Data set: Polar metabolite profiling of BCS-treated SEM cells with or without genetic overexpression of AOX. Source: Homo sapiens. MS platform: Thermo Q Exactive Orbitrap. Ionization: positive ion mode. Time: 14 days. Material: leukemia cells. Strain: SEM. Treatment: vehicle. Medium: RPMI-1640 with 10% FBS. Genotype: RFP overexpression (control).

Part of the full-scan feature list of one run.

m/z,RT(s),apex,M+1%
570.843,1075,5.0e6,8
676.803,1075,4.4e6,11
354.893,1075,2.7e6,-
738.806,1075,2.6e6,-
212.935,1075,1.6e6,-
605.789,1075,1.3e6,10
707.804,1075,1.2e6,14
696.813,1075,1.1e6,-
884.786,1075,1.0e6,-
711.749,1075,1.0e6,-
864.775,1075,9.5e5,-
968.767,1075,8.7e5,12
643.833,1075,8.5e5,-
466.839,1075,7.3e5,-
519.837,1075,6.5e5,-
128.953,1077,2.7e8,1
234.917,1077,9.3e7,2
274.909,1077,8.4e7,-
380.872,1077,3.3e7,-
446.844,1077,2.6e7,5
486.837,1077,1.6e7,-
552.810,1077,1.5e7,6
424.862,1077,1.2e7,5
658.770,1077,6.8e6,9
508.844,1077,6.2e6,6
530.827,1077,6.1e6,7
592.826,1077,5.4e6,8
486.862,1077,5.3e6,-
698.785,1077,4.1e6,-
420.865,1077,3.3e6,-
720.768,1077,3.2e6,10
764.729,1077,3.1e6,9
632.842,1077,2.7e6,9
698.758,1077,2.6e6,7
906.769,1077,2.4e6,12
716.823,1077,2.3e6,10
358.891,1077,1.6e6,-
665.816,1077,1.3e6,12
990.751,1077,1.3e6,18
623.823,1077,1.2e6,-
718.796,1077,1.2e6,17
749.792,1077,1.2e6,-
932.698,1077,1.2e6,-
625.781,1077,1.1e6,-
541.818,1077,1.1e6,-
833.779,1077,1.0e6,-
780.794,1077,1.0e6,-
656.797,1077,1.0e6,-
612.831,1077,9.9e5,-
678.761,1077,9.8e5,-
917.761,1077,9.8e5,-
685.821,1077,9.7e5,-
886.758,1077,9.1e5,-
603.817,1077,9.1e5,-
875.767,1077,8.9e5,20
594.800,1077,8.9e5,-
561.825,1077,8.2e5,-
870.693,1077,7.7e5,-
729.787,1077,7.7e5,-
853.784,1077,7.5e5,-
771.775,1077,7.5e5,-
499.826,1077,7.4e5,-
583.807,1077,7.2e5,-
572.801,1077,7.0e5,-
667.789,1077,6.8e5,-
813.768,1077,6.8e5,-
340.880,1078,5.0e7,3
208.938,1078,7.7e6,2
614.804,1078,5.6e6,9
464.880,1078,4.8e6,8
782.767,1078,2.8e6,11
822.787,1078,2.3e6,16
826.733,1078,1.7e6,14
742.752,1078,1.7e6,-
634.814,1078,1.4e6,-
276.913,1078,1.3e6,-
950.729,1078,1.2e6,19
769.802,1078,8.8e5,-
848.710,1078,8.7e5,-
645.806,1078,8.4e5,-
740.779,1078,7.8e5,-
382.876,1078,7.6e5,-
694.840,1078,7.2e5,-
897.751,1078,6.7e5,-
959.749,1078,6.5e5,-
654.824,1079,4.4e6,10
548.864,1079,2.6e6,-
526.882,1079,2.5e6,-
928.752,1079,1.7e6,16
844.764,1079,1.6e6,11
800.804,1079,1.2e6,20
581.835,1079,1.0e6,-
811.796,1079,7.6e5,-
948.756,1079,7.5e5,-
866.753,1079,7.2e5,-
939.744,1079,7.0e5,-
610.859,1079,6.9e5,-
403.883,1079,6.5e5,-
760.783,1081,1.9e6,13
146.165,1081,1.5e6,-
